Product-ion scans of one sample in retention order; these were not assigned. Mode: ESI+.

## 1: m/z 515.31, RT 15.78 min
intense, 33-100%: [515.32]
faint, 0-8%: [165.07 172.97 181.95 237.14 266.14 424.82 513.29 515.19 515.40]

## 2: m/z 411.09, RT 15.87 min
intense, 33-100%: [411.09]
moderate, 8-33%: [52.31 196.61 267.27 334.02 359.31 363.19 409.20 409.29]
faint, 0-8%: [372.16]

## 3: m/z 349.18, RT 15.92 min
intense, 33-100%: [349.18]
moderate, 8-33%: [160.46 179.71 262.11]
faint, 0-8%: [75.37 127.11 175.06 233.02 330.16 349.27]

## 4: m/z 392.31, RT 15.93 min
intense, 33-100%: [174.03 227.04 375.25 392.31]
moderate, 8-33%: [93.07 103.36 186.51 229.04 301.20 390.37]

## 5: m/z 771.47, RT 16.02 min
intense, 33-100%: [771.48]
moderate, 8-33%: [128.97 226.95 337.12 364.95 430.91 588.09 590.78 666.55 771.39]

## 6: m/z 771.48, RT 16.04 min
intense, 33-100%: [771.48]
moderate, 8-33%: [163.05 176.51 227.33 240.09 301.13 338.26 347.19 430.90 432.24]

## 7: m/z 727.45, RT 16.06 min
intense, 33-100%: [727.46]
moderate, 8-33%: [163.77]
faint, 0-8%: [200.20 302.14 404.82 526.37 573.40 725.54 727.38 727.71]

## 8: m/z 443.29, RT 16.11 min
intense, 33-100%: [443.30]
moderate, 8-33%: [441.29]
faint, 0-8%: [144.97 206.05 216.02 252.17 287.24 303.66 325.79 331.16]

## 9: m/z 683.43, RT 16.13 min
intense, 33-100%: [683.43]
faint, 0-8%: [226.95 255.96 259.10 324.31 357.90 404.33 517.40 683.04 683.08]

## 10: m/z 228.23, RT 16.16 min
intense, 33-100%: [228.23]
moderate, 8-33%: [79.23 114.10 184.99 204.96]
faint, 0-8%: [118.97 126.95 145.93 154.77 226.22]

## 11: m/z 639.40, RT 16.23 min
intense, 33-100%: [639.41]
faint, 0-8%: [128.84 135.13 183.10 362.21 366.10 382.37 510.28 553.29 639.20]

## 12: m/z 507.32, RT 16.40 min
intense, 33-100%: [507.33]
faint, 0-8%: [143.01 143.06 226.95 243.12 259.11 315.15 421.22 422.22 492.00]

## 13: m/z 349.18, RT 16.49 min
intense, 33-100%: [349.18]
faint, 0-8%: [59.47 153.92 225.87 231.16 252.13 316.84 324.11 334.40 347.28]

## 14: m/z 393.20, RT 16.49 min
intense, 33-100%: [393.21]
moderate, 8-33%: [313.20 391.32]
faint, 0-8%: [214.26 293.16 295.93 329.24 369.18 391.11 393.30]

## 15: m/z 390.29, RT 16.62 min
intense, 33-100%: [390.30]
moderate, 8-33%: [103.64 174.97 189.04 253.23 319.27 329.25 371.24 388.13 388.30]

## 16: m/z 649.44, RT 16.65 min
intense, 33-100%: [649.45]
moderate, 8-33%: [294.40 422.38 506.31 588.41 620.67 643.98 647.45]
faint, 0-8%: [314.31 377.25]

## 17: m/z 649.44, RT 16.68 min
intense, 33-100%: [649.45]
faint, 0-8%: [217.10 237.08 260.76 274.95 313.27 342.24 430.93 523.20 614.37]

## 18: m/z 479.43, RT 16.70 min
intense, 33-100%: [461.43 462.43 479.44]
moderate, 8-33%: [225.14 421.36 422.36 423.38 445.54 463.43 464.43]

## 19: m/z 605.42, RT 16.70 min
intense, 33-100%: [605.42]
moderate, 8-33%: [123.11 291.89 315.17 589.52 605.68]
faint, 0-8%: [107.05 297.24 504.25 605.33]

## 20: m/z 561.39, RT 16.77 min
intense, 33-100%: [561.39]
faint, 0-8%: [151.13 235.14 256.13 371.18 398.08 518.97 555.69 555.96 561.17]

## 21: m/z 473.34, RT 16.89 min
intense, 33-100%: [473.34]
faint, 0-8%: [165.12 166.53 206.02 228.98 240.18 303.45 332.30 369.60 391.02]

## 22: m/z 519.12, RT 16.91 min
intense, 33-100%: [173.02 187.04]
moderate, 8-33%: [165.06 188.04 337.07 355.08 517.38]
faint, 0-8%: [186.83 205.04 373.09]

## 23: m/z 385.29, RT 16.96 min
intense, 33-100%: [385.29]
faint, 0-8%: [151.09 164.99 190.10 233.13 238.66 255.00 295.12 378.83 385.23]

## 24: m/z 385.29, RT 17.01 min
intense, 33-100%: [385.29]
moderate, 8-33%: [136.28 377.94]
faint, 0-8%: [48.14 176.15 183.13 192.99 275.88 303.63 385.36]

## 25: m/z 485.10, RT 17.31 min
intense, 33-100%: [485.11]
moderate, 8-33%: [482.80]
faint, 0-8%: [129.07 154.36 163.16 267.11 300.08 369.26 386.20 482.28]

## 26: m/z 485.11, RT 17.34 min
intense, 33-100%: [485.11]
faint, 0-8%: [155.01 172.65 296.53 351.11 441.31 469.99 482.29 482.30 482.44]

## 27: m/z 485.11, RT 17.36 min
intense, 33-100%: [485.11]
moderate, 8-33%: [357.36 482.29 483.35]
faint, 0-8%: [129.99 176.89 368.18 419.87 482.33 483.26]

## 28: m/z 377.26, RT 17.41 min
intense, 33-100%: [377.26]
moderate, 8-33%: [374.30 375.30 377.31]
faint, 0-8%: [157.10 177.07 309.19 338.42 377.16 377.21]

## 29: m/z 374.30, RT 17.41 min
intense, 33-100%: [374.30]
moderate, 8-33%: [79.99 144.32 153.45 169.72 293.11 309.23 353.06 364.90 374.25]

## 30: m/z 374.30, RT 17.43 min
intense, 33-100%: [374.30]
faint, 0-8%: [134.09 168.87 183.13 227.87 238.96 260.90 266.93 291.86 311.77]

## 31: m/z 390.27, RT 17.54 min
intense, 33-100%: [83.76 121.03 125.42 149.02 150.06 211.15]
moderate, 8-33%: [92.19 209.14 371.23 382.57]

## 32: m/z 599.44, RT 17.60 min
intense, 33-100%: [599.45]
faint, 0-8%: [171.15 226.95 258.92 437.38 438.54 438.67 543.92 590.11 599.82]

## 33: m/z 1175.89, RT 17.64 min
intense, 33-100%: [599.45 600.45]
moderate, 8-33%: [601.46]
faint, 0-8%: [388.84 472.48 490.98 570.68 598.24 600.02 600.35]

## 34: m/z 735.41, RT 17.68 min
intense, 33-100%: [599.45 600.45]
moderate, 8-33%: [211.49 215.14 331.05 498.37 601.45 733.45 735.48 735.59]

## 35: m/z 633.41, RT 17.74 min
intense, 33-100%: [633.42]
moderate, 8-33%: [205.20 207.17 226.95 362.93 425.22 470.19 599.36 631.11 633.11]

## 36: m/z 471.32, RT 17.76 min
intense, 33-100%: [471.32]
moderate, 8-33%: [137.66 179.10 246.04 337.16 468.30 469.33]
faint, 0-8%: [149.13 265.14 469.36]

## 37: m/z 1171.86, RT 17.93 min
intense, 33-100%: [597.43]
moderate, 8-33%: [598.44 599.44]
faint, 0-8%: [338.85 348.23 440.20 536.42 599.54 600.44 1084.75]

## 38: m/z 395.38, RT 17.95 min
intense, 33-100%: [393.21]
moderate, 8-33%: [395.22 395.39]
faint, 0-8%: [123.12 149.13 168.10 199.08 293.22 297.28 395.29]

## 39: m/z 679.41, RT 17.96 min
intense, 33-100%: [679.42]
moderate, 8-33%: [677.42 677.45]
faint, 0-8%: [158.96 308.18 353.22 529.10 601.40 675.54 677.16]

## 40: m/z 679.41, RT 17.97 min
intense, 33-100%: [679.42]
moderate, 8-33%: [677.45]
faint, 0-8%: [53.27 173.05 200.95 217.11 568.00 597.44 613.41 679.59]

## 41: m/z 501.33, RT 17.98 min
intense, 33-100%: [501.34]
moderate, 8-33%: [184.89 226.95 261.14 276.16 294.94 395.71 427.70 467.29 468.32]

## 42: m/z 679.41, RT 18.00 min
intense, 33-100%: [679.42]
moderate, 8-33%: [677.39]
faint, 0-8%: [146.11 450.31 479.42 584.10 594.14 649.48 677.43 679.60]

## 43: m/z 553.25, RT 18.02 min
intense, 33-100%: [553.25]
moderate, 8-33%: [55.72 299.20 300.20 419.17 420.19 550.63 551.34]
faint, 0-8%: [173.07 280.89]

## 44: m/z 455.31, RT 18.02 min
intense, 33-100%: [455.31]
moderate, 8-33%: [95.08 159.11 184.89 203.00 208.14 272.33 333.24 366.10 383.29]

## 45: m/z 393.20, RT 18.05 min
intense, 33-100%: [393.21]
moderate, 8-33%: [125.13 271.21 311.23 332.73 377.31 391.28]
faint, 0-8%: [323.27 378.33 391.10]

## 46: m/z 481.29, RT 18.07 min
intense, 33-100%: [479.43 481.29]
moderate, 8-33%: [322.33 355.22 356.21 421.35 461.42 481.44]
faint, 0-8%: [211.16 321.33]

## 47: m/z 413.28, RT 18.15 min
intense, 33-100%: [413.28]
moderate, 8-33%: [126.13 147.09 180.06 269.18 300.12 310.24 349.19 371.16 374.93]

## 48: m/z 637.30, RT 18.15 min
intense, 33-100%: [353.26 637.30]
moderate, 8-33%: [158.96 226.95 304.26 305.26 337.02 354.27 362.92 581.24]

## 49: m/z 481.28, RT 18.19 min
intense, 33-100%: [461.43 479.44 481.29]
moderate, 8-33%: [217.10 321.33 422.36 441.29 462.43 479.32 479.35]

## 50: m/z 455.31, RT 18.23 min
intense, 33-100%: [455.31]
moderate, 8-33%: [157.06 173.08 180.09 185.14 329.17 414.27 416.48 421.69 453.32]

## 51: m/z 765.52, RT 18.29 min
intense, 33-100%: [765.53]
moderate, 8-33%: [217.10 765.64]
faint, 0-8%: [120.97 143.09 285.28 360.14 606.08 761.61 762.64]

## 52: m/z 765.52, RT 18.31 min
intense, 33-100%: [765.54]
moderate, 8-33%: [226.95 455.31]
faint, 0-8%: [153.09 163.11 189.16 332.83 349.25 395.00 499.39]

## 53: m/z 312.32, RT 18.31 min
intense, 33-100%: [312.32]
moderate, 8-33%: [161.10 165.21 172.17 175.96 245.05 254.73 256.27 294.17 312.15]

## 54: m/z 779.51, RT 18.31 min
intense, 33-100%: [779.51]
moderate, 8-33%: [125.00 158.96 226.94 267.18 469.31 583.96 775.22 775.53 776.55]

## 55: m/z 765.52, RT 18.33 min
intense, 33-100%: [765.53]
moderate, 8-33%: [158.98 166.37 173.07 236.14 388.85 455.31 556.89 730.49 761.61]

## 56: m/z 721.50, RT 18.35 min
intense, 33-100%: [721.50]
moderate, 8-33%: [430.92 441.29 721.42]
faint, 0-8%: [217.10 260.06 312.15 642.92 718.55 719.46]

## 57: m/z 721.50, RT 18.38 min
intense, 33-100%: [721.51]
faint, 0-8%: [253.08 380.27 383.16 421.22 643.25 702.69 704.98 719.42 719.50]

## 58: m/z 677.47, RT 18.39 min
intense, 33-100%: [677.48]
moderate, 8-33%: [158.96 239.24 421.37 675.48]
faint, 0-8%: [174.14 226.95 525.92 675.64 677.75]

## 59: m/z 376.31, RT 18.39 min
intense, 33-100%: [376.32]
moderate, 8-33%: [153.51]
faint, 0-8%: [103.78 128.06 246.18 253.06 310.06 315.23 336.34 376.26]

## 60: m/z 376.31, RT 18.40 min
intense, 33-100%: [376.32]
faint, 0-8%: [151.37 156.29 157.94 199.96 226.95 268.45 329.24 351.01 374.15]

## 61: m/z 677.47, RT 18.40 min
intense, 33-100%: [677.48]
faint, 0-8%: [217.10 219.23 265.97 313.28 376.31 377.33 455.12 612.38 677.29]

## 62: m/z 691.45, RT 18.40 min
intense, 33-100%: [691.46]
moderate, 8-33%: [226.95 260.73 428.26 457.32 499.18 674.63 688.41 688.58 688.67]

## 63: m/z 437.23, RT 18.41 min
intense, 33-100%: [357.35 437.24]
moderate, 8-33%: [143.12 283.29 300.98 302.50 339.34 358.35 371.16 401.29]

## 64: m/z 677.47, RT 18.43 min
intense, 33-100%: [677.48]
faint, 0-8%: [59.62 226.95 338.34 376.32 675.50 675.64 677.29 677.56 677.64]

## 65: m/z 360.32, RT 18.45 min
intense, 33-100%: [360.32]
moderate, 8-33%: [158.96 226.95]
faint, 0-8%: [49.60 72.68 122.73 130.21 226.16 328.21 360.37]

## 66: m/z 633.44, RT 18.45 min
intense, 33-100%: [633.46]
moderate, 8-33%: [226.95 430.91 631.11]
faint, 0-8%: [214.99 226.86 232.98 362.92 381.20 633.10]

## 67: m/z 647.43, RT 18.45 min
intense, 33-100%: [647.43]
moderate, 8-33%: [226.95 264.92 376.31 420.33]
faint, 0-8%: [122.75 158.97 217.11 309.21 645.91]

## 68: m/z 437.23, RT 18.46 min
intense, 33-100%: [437.23]
moderate, 8-33%: [50.44 154.65 205.08 339.34 357.36 358.36 392.67 413.43 437.39]

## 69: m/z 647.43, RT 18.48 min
intense, 33-100%: [647.44]
moderate, 8-33%: [361.32]
faint, 0-8%: [158.97 217.93 356.16 382.16 444.87 625.54 645.43 647.33]

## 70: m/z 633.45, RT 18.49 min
intense, 33-100%: [633.46]
moderate, 8-33%: [158.97 226.95]
faint, 0-8%: [256.73 294.94 362.93 430.92 631.45 631.54 633.56]

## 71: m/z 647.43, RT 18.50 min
intense, 33-100%: [647.44]
moderate, 8-33%: [226.95]
faint, 0-8%: [99.08 311.30 313.23 337.20 397.29 430.91 591.91 647.35]

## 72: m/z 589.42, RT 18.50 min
intense, 33-100%: [589.43]
faint, 0-8%: [195.00 268.88 287.13 377.31 454.33 456.84 569.45 587.42 587.53]

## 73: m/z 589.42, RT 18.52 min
intense, 33-100%: [589.43]
faint, 0-8%: [217.11 252.14 376.32 429.96 550.89 587.38 587.42 587.57 589.34]

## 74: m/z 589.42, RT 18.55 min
intense, 33-100%: [589.43]
moderate, 8-33%: [173.08]
faint, 0-8%: [136.12 153.86 217.10 218.10 360.26 523.30 585.86 587.41]

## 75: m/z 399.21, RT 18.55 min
intense, 33-100%: [399.21]
moderate, 8-33%: [338.34]
faint, 0-8%: [50.98 181.15 190.50 211.56 226.95 285.50 339.34 399.30]

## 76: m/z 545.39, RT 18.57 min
intense, 33-100%: [545.41]
faint, 0-8%: [150.13 206.05 206.50 236.86 360.33 472.05 481.27 501.06 543.39]

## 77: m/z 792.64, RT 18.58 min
intense, 33-100%: [455.31]
moderate, 8-33%: [360.32 456.31 457.31]
faint, 0-8%: [184.89 326.21 457.28 496.33 657.44 792.72]

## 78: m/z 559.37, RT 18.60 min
intense, 33-100%: [559.38]
moderate, 8-33%: [158.97 213.18 217.12 352.88 363.18 491.39 521.93 557.32 559.12]

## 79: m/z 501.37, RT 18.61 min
intense, 33-100%: [501.38]
moderate, 8-33%: [158.96 226.95]
faint, 0-8%: [48.74 140.10 361.34 364.04 437.26 461.26 499.38]

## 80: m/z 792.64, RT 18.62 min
intense, 33-100%: [455.31 456.32]
moderate, 8-33%: [265.97 457.33 749.88 792.74]
faint, 0-8%: [183.07 217.12 455.17 456.10]

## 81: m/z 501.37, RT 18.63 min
intense, 33-100%: [501.38]
moderate, 8-33%: [226.95]
faint, 0-8%: [133.68 158.96 294.96 362.33 362.93 422.31 441.28 499.37]

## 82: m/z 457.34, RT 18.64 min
intense, 33-100%: [457.35]
moderate, 8-33%: [360.32 455.32]
faint, 0-8%: [74.82 122.06 149.06 241.58 337.23 362.34 368.10]

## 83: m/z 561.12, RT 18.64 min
intense, 33-100%: [559.13 559.38 561.13]
moderate, 8-33%: [561.41]
faint, 0-8%: [246.15 264.96 360.34 559.50 561.28 561.38]

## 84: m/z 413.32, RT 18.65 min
intense, 33-100%: [413.32]
faint, 0-8%: [174.69 259.84 272.24 331.79 371.15 372.18 381.97 394.30 413.23]

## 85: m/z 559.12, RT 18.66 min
intense, 33-100%: [559.13 559.38]
faint, 0-8%: [226.96 422.87 425.89 451.31 491.34 515.86 557.36 558.97]

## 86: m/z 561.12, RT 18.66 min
intense, 33-100%: [559.13 559.38 561.13]
faint, 0-8%: [197.98 558.65 561.39]

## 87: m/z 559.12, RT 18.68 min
intense, 33-100%: [559.13 559.38]
faint, 0-8%: [216.92 219.06 273.14 286.12 302.63 357.71 413.43 557.43]

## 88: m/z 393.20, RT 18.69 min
intense, 33-100%: [393.21]
faint, 0-8%: [93.25 144.08 177.12 280.95 318.80 321.32 325.28 391.32 393.34]

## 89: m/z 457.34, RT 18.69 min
intense, 33-100%: [455.31 457.35]
faint, 0-8%: [194.23 238.42 241.02 242.01 287.03 333.75 440.38 455.23]

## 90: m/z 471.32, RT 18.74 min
intense, 33-100%: [471.33]
moderate, 8-33%: [129.99 256.36 265.96 390.46 444.60 468.80 469.33 471.10 471.28]

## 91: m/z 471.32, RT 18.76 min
intense, 33-100%: [471.33]
moderate, 8-33%: [184.90 234.17 265.97 266.97 342.78 369.78 468.35 469.33 471.21]

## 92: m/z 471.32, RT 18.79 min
intense, 33-100%: [471.33]
moderate, 8-33%: [200.96 265.96 343.28]
faint, 0-8%: [118.64 239.15 309.61 322.12 336.96 427.30]

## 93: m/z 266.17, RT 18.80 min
intense, 33-100%: [266.17]
moderate, 8-33%: [100.37 148.00 191.10 212.15 220.17 221.86 224.87 242.86 264.16]

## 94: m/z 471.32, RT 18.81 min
intense, 33-100%: [471.33]
moderate, 8-33%: [101.47 225.19 243.98 265.97 282.14 293.14 437.36 459.12 469.75]

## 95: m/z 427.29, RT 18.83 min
intense, 33-100%: [427.30]
moderate, 8-33%: [226.95]
faint, 0-8%: [86.94 110.00 158.97 312.85 354.76 385.23 410.37 426.96]

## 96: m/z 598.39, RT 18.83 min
intense, 33-100%: [598.40]
moderate, 8-33%: [158.97 595.38]
faint, 0-8%: [228.95 264.90 311.30 538.99 583.52 595.29 598.47]

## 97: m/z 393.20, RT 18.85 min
intense, 33-100%: [393.21]
faint, 0-8%: [104.16 185.41 195.12 233.93 319.37 335.29 373.52 393.04 393.35]

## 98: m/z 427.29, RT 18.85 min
intense, 33-100%: [427.30]
moderate, 8-33%: [158.96 170.94 195.17 226.95 251.95 281.63 332.22 357.15 370.21]

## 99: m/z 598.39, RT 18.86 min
intense, 33-100%: [598.39]
moderate, 8-33%: [158.96 362.92 430.92 595.50]
faint, 0-8%: [101.87 118.46 175.13 226.95 594.36]

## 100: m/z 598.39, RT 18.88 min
intense, 33-100%: [598.40]
moderate, 8-33%: [158.96 184.89 226.96 228.96 243.94 267.17 362.93 486.31 595.92]

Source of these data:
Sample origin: Peltigera hymenina (lichen)
Mass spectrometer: maXis
Study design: Surface scrapes from 110 spots of a single Peltigera lichen piece were extracted and analysed by LC-MS/MS to map small molecules and assign them to the microbial producers. The runs are spatial samples of one specimen, with no treatment groups.
Sample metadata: method: UHPLC C18, Maxis Q-TOF, positive ESI; extract: 50:50 acetonitrile/water; material: lichen surface scrape
Study: Peltigera sp Lichen Average Surface Scrape
MassIVE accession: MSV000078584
